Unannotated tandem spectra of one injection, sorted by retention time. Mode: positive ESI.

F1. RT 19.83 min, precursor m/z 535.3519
116.1066[100%]  116.9109[25%]  138.8928[28%]  181.0018[32%]  190.9731[29%]  195.8983[28%]  237.8865[24%]  244.1630[26%]  309.6647[23%]  456.1352[27%]  465.2408[22%]  465.4587[28%]  475.3760[39%]  517.4257[71%]

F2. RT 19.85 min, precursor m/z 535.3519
181.2078[3%]  255.2773[4%]  268.7546[3%]  283.3532[3%]  299.1856[3%]  309.3266[4%]  326.3573[5%]  335.3829[4%]  377.3264[7%]  403.4399[3%]  405.3965[3%]  422.3555[7%]  423.4152[14%]  433.3608[4%]  435.4939[4%]  459.5228[8%]  461.3985[7%]  471.5335[5%]  473.5307[3%]  475.2949[26%]  476.0696[4%]  477.3437[26%]  479.1884[14%]  484.4526[3%]  489.4570[13%]  490.4332[27%]  497.4778[28%]  498.4674[5%]  499.4869[14%]  500.4595[9%]  503.2562[5%]  505.3758[3%]  517.4220[100%]  518.4730[22%]  519.3456[3%]  526.7522[11%]

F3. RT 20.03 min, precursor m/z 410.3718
123.1590[3%]  135.1455[2%]  195.0778[3%]  224.0963[3%]  280.3441[2%]  281.2415[4%]  282.2689[3%]  288.2788[2%]  289.2872[4%]  296.2924[2%]  298.3329[3%]  322.0707[3%]  324.2715[4%]  336.3299[2%]  350.3687[7%]  351.7617[5%]  352.3694[33%]  353.3302[3%]  364.3853[10%]  365.3690[16%]  366.3187[4%]  369.1167[26%]  374.3834[15%]  375.3781[6%]  378.3238[2%]  380.4565[3%]  391.4268[6%]  392.3994[100%]  393.3428[33%]

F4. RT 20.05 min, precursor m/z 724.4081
227.2485[18%]  249.8010[11%]  303.1176[8%]  361.3978[10%]  364.2780[13%]  420.2676[11%]  539.0258[9%]  539.6597[19%]  544.4247[9%]  550.5845[9%]  591.6619[10%]  595.7394[9%]  596.4949[13%]  601.5196[9%]  610.5228[9%]  625.6172[12%]  637.6060[28%]  638.4801[23%]  639.4810[10%]  649.0616[22%]  651.5909[11%]  661.4340[56%]  664.6644[21%]  665.5248[11%]  666.6263[21%]  669.3715[9%]  675.6182[15%]  679.6095[10%]  686.9633[9%]  689.5737[19%]  692.5447[15%]  694.3292[36%]  697.9008[17%]  706.6837[94%]  707.5974[100%]  715.8318[50%]

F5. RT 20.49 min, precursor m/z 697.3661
323.3492[19%]  340.1166[6%]  362.3831[3%]  512.4562[2%]  573.5142[3%]  583.4966[2%]  596.4644[2%]  599.5856[4%]  610.5712[9%]  611.6192[4%]  623.0710[3%]  634.5983[2%]  637.4128[18%]  638.5461[8%]  639.3762[100%]  651.4070[3%]  652.4929[3%]  661.5622[5%]  662.4101[4%]  677.4443[3%]  679.4978[19%]  680.4225[32%]  688.3835[9%]  689.2230[6%]

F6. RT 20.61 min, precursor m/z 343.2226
123.1021[3%]  138.1039[25%]  149.1726[4%]  161.0850[2%]  171.1625[3%]  179.2077[2%]  185.1421[15%]  189.0961[2%]  201.1617[3%]  203.2052[4%]  214.2047[2%]  215.1559[3%]  217.1440[13%]  221.2278[2%]  229.2663[3%]  231.2554[8%]  243.2400[5%]  245.2247[3%]  255.1797[4%]  259.2504[6%]  269.3075[3%]  271.2979[4%]  273.1735[3%]  283.2454[3%]  285.2601[6%]  287.2590[12%]  297.3305[4%]  301.1458[4%]  307.1855[3%]  315.3931[13%]  325.3165[100%]

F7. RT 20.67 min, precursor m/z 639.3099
527.1710[3%]  582.3528[20%]  583.2244[100%]  611.3427[18%]

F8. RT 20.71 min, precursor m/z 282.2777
69.0819[2%]  97.1278[2%]  114.1141[2%]  121.1037[2%]  124.0559[5%]  125.0459[2%]  137.1486[4%]  138.1355[6%]  141.1331[3%]  149.1399[2%]  151.1682[4%]  152.1601[6%]  156.1229[2%]  165.1726[5%]  166.1154[4%]  167.1254[2%]  170.2032[8%]  180.2286[6%]  183.2085[3%]  184.1378[5%]  194.2327[3%]  197.1190[4%]  198.1722[7%]  207.1356[2%]  208.2610[11%]  211.2534[6%]  212.2313[7%]  224.2627[5%]  226.1401[7%]  239.7986[2%]  246.2354[11%]  247.1865[18%]  252.3045[31%]  254.3000[2%]  264.2267[100%]  265.2216[47%]

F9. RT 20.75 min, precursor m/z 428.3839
220.2603[5%]  241.2178[4%]  253.1525[5%]  267.1924[6%]  269.1995[4%]  270.2992[7%]  271.2124[4%]  283.1537[5%]  285.2282[10%]  296.8128[5%]  298.2254[9%]  299.2231[4%]  303.2737[5%]  315.0674[7%]  319.0174[6%]  323.2354[5%]  325.3870[34%]  326.3179[6%]  329.3700[4%]  341.0067[23%]  345.3239[4%]  347.3938[8%]  351.4100[6%]  356.2973[4%]  359.1164[6%]  365.3860[44%]  368.3867[12%]  370.3659[11%]  371.4280[10%]  372.2076[24%]  382.2828[10%]  383.3624[44%]  392.3496[6%]  393.3884[15%]  410.2937[68%]  411.2859[100%]

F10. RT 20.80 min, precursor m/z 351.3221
123.1172[11%]  127.1032[14%]  135.1152[3%]  137.0858[5%]  149.1669[7%]  151.1646[18%]  163.2134[3%]  177.1575[2%]  183.1519[2%]  207.2158[2%]  209.2420[3%]  217.2583[2%]  219.1910[5%]  221.1727[3%]  227.1964[2%]  229.2689[5%]  233.1729[3%]  239.2386[52%]  240.1946[4%]  249.2529[5%]  251.2683[3%]  253.1898[2%]  263.3037[4%]  267.2591[4%]  277.3465[3%]  293.3430[12%]  295.2716[9%]  296.3045[3%]  306.2583[3%]  307.3716[2%]  333.3204[100%]  334.3159[9%]  335.3709[20%]

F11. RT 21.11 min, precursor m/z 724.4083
255.3149[20%]  309.3332[18%]  310.6875[15%]  364.3169[17%]  369.1611[19%]  396.6756[14%]  411.1982[14%]  449.3521[17%]  519.5401[24%]  539.4586[49%]  554.1921[20%]  565.3280[14%]  589.3809[15%]  594.6653[17%]  596.3625[17%]  622.3698[18%]  626.6058[16%]  634.4536[19%]  637.4738[22%]  638.3199[80%]  648.5641[15%]  659.1647[16%]  660.9787[20%]  661.6268[40%]  664.5486[14%]  665.4258[35%]  666.4779[20%]  688.7916[20%]  689.6118[58%]  692.5247[21%]  693.4828[14%]  701.3262[14%]  705.8715[29%]  706.7571[91%]  707.6384[100%]  715.7822[68%]

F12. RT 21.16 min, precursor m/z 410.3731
140.1434[3%]  151.0758[2%]  192.2297[2%]  195.2407[4%]  244.2500[2%]  281.1701[2%]  284.2867[2%]  288.2620[3%]  289.2761[3%]  296.2219[4%]  298.3239[5%]  307.3279[3%]  323.3484[2%]  326.2873[4%]  327.1561[2%]  335.3836[3%]  337.3612[4%]  347.0562[4%]  350.3900[9%]  351.4262[4%]  352.3548[46%]  353.4266[2%]  354.1825[6%]  355.3061[3%]  364.4444[12%]  365.2422[9%]  369.0458[28%]  373.6854[3%]  374.3288[13%]  375.3658[4%]  378.4426[4%]  379.2271[3%]  382.3361[3%]  392.2771[100%]  393.3690[34%]  395.2282[5%]

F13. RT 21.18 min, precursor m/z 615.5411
140.1084[1%]  140.1430[43%]  141.1463[6%]  321.2755[1%]  348.2859[3%]  363.2729[2%]  364.2786[2%]  389.2881[2%]  390.2940[1%]  460.4110[14%]  461.4139[10%]  475.3979[9%]  476.4031[13%]  486.4268[1%]  501.4125[6%]  502.4130[15%]  503.4138[13%]  542.4907[1%]  543.4929[1%]  615.5378[100%]

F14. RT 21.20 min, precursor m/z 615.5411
140.1689[6%]  363.2881[2%]  364.3087[2%]  460.4495[10%]  461.4360[6%]  475.4431[25%]  476.4276[26%]  501.7531[10%]  502.5131[100%]  503.4314[86%]  504.1471[2%]  599.5879[3%]  600.5426[2%]

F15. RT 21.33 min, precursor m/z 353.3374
81.0963[2%]  83.1196[2%]  95.0891[6%]  97.1123[4%]  109.1174[12%]  111.1207[4%]  123.1287[10%]  125.1365[4%]  127.1141[2%]  137.1456[8%]  151.1487[12%]  165.1697[7%]  179.1893[4%]  191.1502[6%]  193.2054[12%]  207.2158[3%]  211.2428[2%]  227.2232[2%]  233.2296[3%]  275.2337[2%]  291.3240[2%]  307.3246[2%]  309.2821[3%]  317.3474[11%]  318.2998[4%]  335.3264[37%]  336.3363[100%]

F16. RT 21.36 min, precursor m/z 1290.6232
331.2460[34%]  453.4220[32%]  606.8891[24%]  648.1024[97%]  654.3159[52%]  659.4757[54%]  705.6091[38%]  750.6703[53%]  801.7719[38%]  813.8107[25%]  845.7756[42%]  856.6848[22%]  959.9443[21%]  960.7139[30%]  972.2647[44%]  1006.0542[23%]  1036.2422[22%]  1045.9653[49%]  1085.7964[23%]  1131.1184[40%]  1132.4955[21%]  1139.5323[27%]  1152.1283[47%]  1176.5250[35%]  1189.5990[32%]  1216.9658[30%]  1226.9570[30%]  1227.6289[28%]  1231.7164[31%]  1236.6372[32%]  1237.8536[39%]  1254.8755[52%]  1255.8916[43%]  1260.6371[29%]  1272.7412[100%]  1273.8599[72%]

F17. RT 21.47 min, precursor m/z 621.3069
309.2654[5%]  353.2324[7%]  395.3032[6%]  396.2565[15%]  397.2277[2%]  466.4862[3%]  507.4089[14%]  508.4110[58%]  509.4084[12%]  565.2547[100%]  566.2611[24%]  591.2211[3%]  603.2844[9%]  604.4455[4%]  612.3021[9%]  613.1443[10%]

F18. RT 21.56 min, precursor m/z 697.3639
281.2026[10%]  283.3329[6%]  305.3492[4%]  309.2259[7%]  323.2984[54%]  339.9766[15%]  355.3178[7%]  363.3597[6%]  413.2191[5%]  453.4097[6%]  467.3313[5%]  491.5877[7%]  505.5578[4%]  558.5760[7%]  565.4857[18%]  577.5076[5%]  596.3585[5%]  599.6630[15%]  610.4636[54%]  611.3928[9%]  621.6557[5%]  623.5064[14%]  624.5491[5%]  637.4412[54%]  638.7260[12%]  639.4622[63%]  641.4150[7%]  642.1671[5%]  652.4648[5%]  662.1593[5%]  678.7613[8%]  679.6987[43%]  680.5358[100%]  685.7880[5%]  686.5104[10%]  688.9696[27%]

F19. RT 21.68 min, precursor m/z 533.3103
309.3125[15%]  310.3159[2%]  392.3585[8%]  421.3778[12%]  445.3800[2%]  474.3087[2%]  475.4174[3%]  477.4384[3%]  497.4039[19%]  502.7992[3%]  515.3799[19%]  516.3541[6%]  524.9139[100%]

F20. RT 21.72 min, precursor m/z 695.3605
149.0839[3%]  208.8555[3%]  283.2968[16%]  284.3068[4%]  292.2515[3%]  307.2155[3%]  308.3623[6%]  311.3280[5%]  326.3197[2%]  359.2691[3%]  417.0733[3%]  460.3657[3%]  465.3940[2%]  479.7538[3%]  503.4676[2%]  542.4207[2%]  565.4868[4%]  567.9941[4%]  583.4437[15%]  589.7108[5%]  590.3201[2%]  594.3289[3%]  633.4880[4%]  635.4915[9%]  637.4803[2%]  639.3795[7%]  640.4822[3%]  650.4462[4%]  651.4267[3%]  660.7251[3%]  663.5140[3%]  665.0653[4%]  676.6654[4%]  677.5784[20%]  678.5308[69%]  686.7286[100%]

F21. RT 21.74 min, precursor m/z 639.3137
147.1164[8%]  148.1198[5%]  181.0257[5%]  239.0461[5%]  240.0492[4%]  337.0228[23%]  338.0261[23%]  339.0276[19%]  369.1815[10%]  393.0853[18%]  394.0885[33%]  395.0905[27%]  469.1161[3%]  470.1194[9%]  471.1223[13%]  510.3676[3%]  525.1783[4%]  526.1821[30%]  527.1848[66%]  582.2441[21%]  583.2471[100%]  611.3243[3%]  639.3113[5%]

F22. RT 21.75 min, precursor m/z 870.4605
105.0693[2%]  107.0486[8%]  133.0644[15%]  133.0856[2%]  135.0800[100%]  173.0955[23%]  191.1060[9%]  283.2621[3%]  285.1476[52%]  307.2624[6%]  309.2779[14%]  310.2813[13%]  311.2845[6%]  325.1787[67%]  419.2202[5%]  457.2364[6%]  475.2483[2%]  569.2880[25%]  609.3192[21%]  741.3782[3%]  853.4281[4%]

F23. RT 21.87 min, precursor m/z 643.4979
309.3225[4%]  378.2780[8%]  445.3458[12%]  475.3839[6%]  489.4269[3%]  490.4468[10%]  501.4789[4%]  531.3896[100%]  557.4388[28%]  587.4492[5%]  613.5225[11%]  625.5089[6%]  634.9272[5%]

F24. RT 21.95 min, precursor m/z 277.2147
81.1084[6%]  107.1154[2%]  109.1419[8%]  111.1038[22%]  123.0878[10%]  135.0653[22%]  137.0810[18%]  147.1934[3%]  149.1227[20%]  151.0720[24%]  155.1804[6%]  161.0981[9%]  163.1496[15%]  165.1093[34%]  175.1057[46%]  177.2085[8%]  179.2279[7%]  181.1551[3%]  189.1686[7%]  191.1692[10%]  193.1962[18%]  203.1302[86%]  203.7613[2%]  205.1863[4%]  207.1842[7%]  221.2042[14%]  231.2128[7%]  235.2602[6%]  241.2570[3%]  249.2453[2%]  259.2310[97%]  260.2316[2%]  277.2131[100%]

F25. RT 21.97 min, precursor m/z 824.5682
309.2921[29%]  807.0287[12%]  807.6818[100%]

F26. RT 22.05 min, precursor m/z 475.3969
209.2504[2%]  321.2962[14%]  363.2901[49%]  364.3107[5%]  401.2852[2%]  403.4233[5%]  419.2146[100%]  419.8915[3%]  457.4133[6%]  460.4215[12%]  466.5441[5%]

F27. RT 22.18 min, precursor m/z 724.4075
175.1082[12%]  184.1885[10%]  240.2911[10%]  271.1166[10%]  309.3676[17%]  310.3113[14%]  335.1727[10%]  361.3414[15%]  364.3689[15%]  425.4058[10%]  532.9975[14%]  539.4744[29%]  582.5352[10%]  591.0231[14%]  594.5292[18%]  634.7438[12%]  637.4916[23%]  638.4670[44%]  648.5921[12%]  660.9060[13%]  661.5156[33%]  664.6047[24%]  665.7310[23%]  666.5361[27%]  677.4578[12%]  679.5797[10%]  688.7171[30%]  689.5547[17%]  690.6578[18%]  692.5529[29%]  695.8001[14%]  705.6185[12%]  706.6262[81%]  707.6129[100%]  715.6018[85%]  716.2842[39%]

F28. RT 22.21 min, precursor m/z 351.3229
109.1170[10%]  123.1060[10%]  127.0917[13%]  137.1180[6%]  151.1534[15%]  165.1907[6%]  167.2193[2%]  169.2107[2%]  189.2047[3%]  193.2118[4%]  195.1370[3%]  223.1201[2%]  229.2450[4%]  235.2989[2%]  237.3008[2%]  239.1895[65%]  240.0204[3%]  249.2779[3%]  263.2672[2%]  267.2985[3%]  275.2328[3%]  291.2204[4%]  293.2766[14%]  295.2595[11%]  305.2842[3%]  306.3630[5%]  307.3354[3%]  309.3644[4%]  315.3512[15%]  333.3292[100%]  334.3247[4%]

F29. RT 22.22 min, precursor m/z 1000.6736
99.0435[4%]  111.0436[2%]  133.0853[4%]  171.1374[23%]  199.1684[3%]  227.1997[25%]  309.2775[100%]

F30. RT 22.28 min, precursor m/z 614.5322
140.1423[4%]  363.3065[3%]  460.4704[10%]  475.4516[29%]  476.4999[2%]  501.4910[9%]  502.4814[100%]  503.4344[7%]  542.5786[2%]  596.6585[2%]  599.5882[4%]

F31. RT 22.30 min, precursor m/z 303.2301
135.1287[3%]  149.0571[8%]  173.0389[4%]  177.1221[4%]  191.0986[14%]  201.1222[100%]  205.2472[3%]  217.2298[5%]  219.0800[13%]  233.2152[6%]  247.0979[4%]  285.2540[32%]

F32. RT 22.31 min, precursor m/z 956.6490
99.0435[4%]  111.0436[3%]  133.0855[5%]  155.0698[2%]  171.1376[25%]  199.1689[3%]  227.2000[29%]  309.2777[100%]

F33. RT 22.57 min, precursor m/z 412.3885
141.1491[16%]  159.0997[14%]  189.1146[6%]  209.1833[4%]  211.1483[4%]  220.9174[8%]  227.1183[20%]  239.0263[32%]  283.2287[8%]  310.3555[8%]  319.0114[5%]  325.3951[5%]  330.9671[8%]  337.1359[6%]  338.4146[6%]  339.3158[6%]  349.1353[10%]  351.3591[8%]  352.3625[8%]  353.2386[6%]  354.3931[21%]  355.2946[8%]  356.2511[29%]  359.3932[5%]  365.3275[19%]  366.3798[18%]  367.3356[15%]  369.2629[5%]  370.1626[19%]  371.2998[6%]  376.3773[53%]  377.3237[19%]  383.2881[4%]  384.2833[6%]  394.3231[100%]  395.2858[100%]

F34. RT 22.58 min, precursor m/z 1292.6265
375.1935[15%]  452.2503[22%]  534.2862[44%]  583.3439[46%]  644.8271[32%]  650.4547[21%]  657.0706[12%]  674.5128[18%]  698.0407[55%]  733.0961[24%]  848.7966[18%]  918.4696[32%]  922.9131[17%]  974.5707[26%]  975.2180[56%]  1008.5665[23%]  1026.8436[33%]  1044.8615[13%]  1060.0173[26%]  1066.0854[10%]  1091.8466[32%]  1168.0394[28%]  1181.3031[30%]  1232.0844[50%]  1235.0978[32%]  1238.4382[22%]  1240.9955[59%]  1248.0457[18%]  1257.1921[27%]  1275.3066[100%]  1276.0328[19%]

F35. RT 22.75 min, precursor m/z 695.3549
284.2133[5%]  307.2847[8%]  308.3283[5%]  309.3823[3%]  311.3828[8%]  369.4170[3%]  407.3646[3%]  416.7929[4%]  434.3271[2%]  439.2604[3%]  473.9683[3%]  474.8860[2%]  489.4922[2%]  501.8029[2%]  505.4061[2%]  506.4641[5%]  521.3813[2%]  553.8575[3%]  565.5381[3%]  582.4189[3%]  583.4818[3%]  589.4351[3%]  597.6022[2%]  619.5770[5%]  635.5469[32%]  637.4674[6%]  639.3548[11%]  649.5573[4%]  659.5507[4%]  661.3813[2%]  665.4493[3%]  676.7833[3%]  677.5564[19%]  678.5949[100%]  679.7227[2%]  686.9465[59%]

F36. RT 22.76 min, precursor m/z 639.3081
337.0230[3%]  338.0259[3%]  339.0266[2%]  369.1815[9%]  393.0852[4%]  394.0884[8%]  395.0907[7%]  433.1516[2%]  471.1230[2%]  526.1827[14%]  527.1848[32%]  582.2440[22%]  583.2472[100%]  611.3243[10%]  639.3113[20%]

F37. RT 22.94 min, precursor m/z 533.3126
109.1007[2%]  133.0855[31%]  177.1115[11%]  221.1381[2%]  265.2520[3%]  309.2777[100%]  392.3231[11%]  420.2997[3%]  421.3149[6%]

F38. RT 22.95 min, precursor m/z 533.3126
309.3318[16%]  392.3797[6%]  420.3946[2%]  421.4019[6%]  515.5048[9%]  516.3947[4%]  524.9349[100%]

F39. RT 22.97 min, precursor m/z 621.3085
322.3319[2%]  353.1569[13%]  509.3570[3%]  545.4531[2%]  561.3574[2%]  563.3683[2%]  565.2253[100%]  566.2639[30%]  575.5067[2%]  603.4967[7%]  604.4601[4%]  612.6486[5%]

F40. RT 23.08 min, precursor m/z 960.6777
133.0854[11%]  171.1375[8%]  177.1116[2%]  227.1998[7%]  309.2775[100%]  310.2817[2%]

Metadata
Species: Homo sapiens
Acquired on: LTQ Orbitrap Velos
Study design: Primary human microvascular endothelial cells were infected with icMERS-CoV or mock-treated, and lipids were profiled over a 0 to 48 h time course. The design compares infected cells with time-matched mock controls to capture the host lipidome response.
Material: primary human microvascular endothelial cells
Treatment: icMERS-CoV infection
Method: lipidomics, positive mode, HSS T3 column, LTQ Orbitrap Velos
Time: 12 h
Extract: MPLEx chloroform phase (lipids)
Project: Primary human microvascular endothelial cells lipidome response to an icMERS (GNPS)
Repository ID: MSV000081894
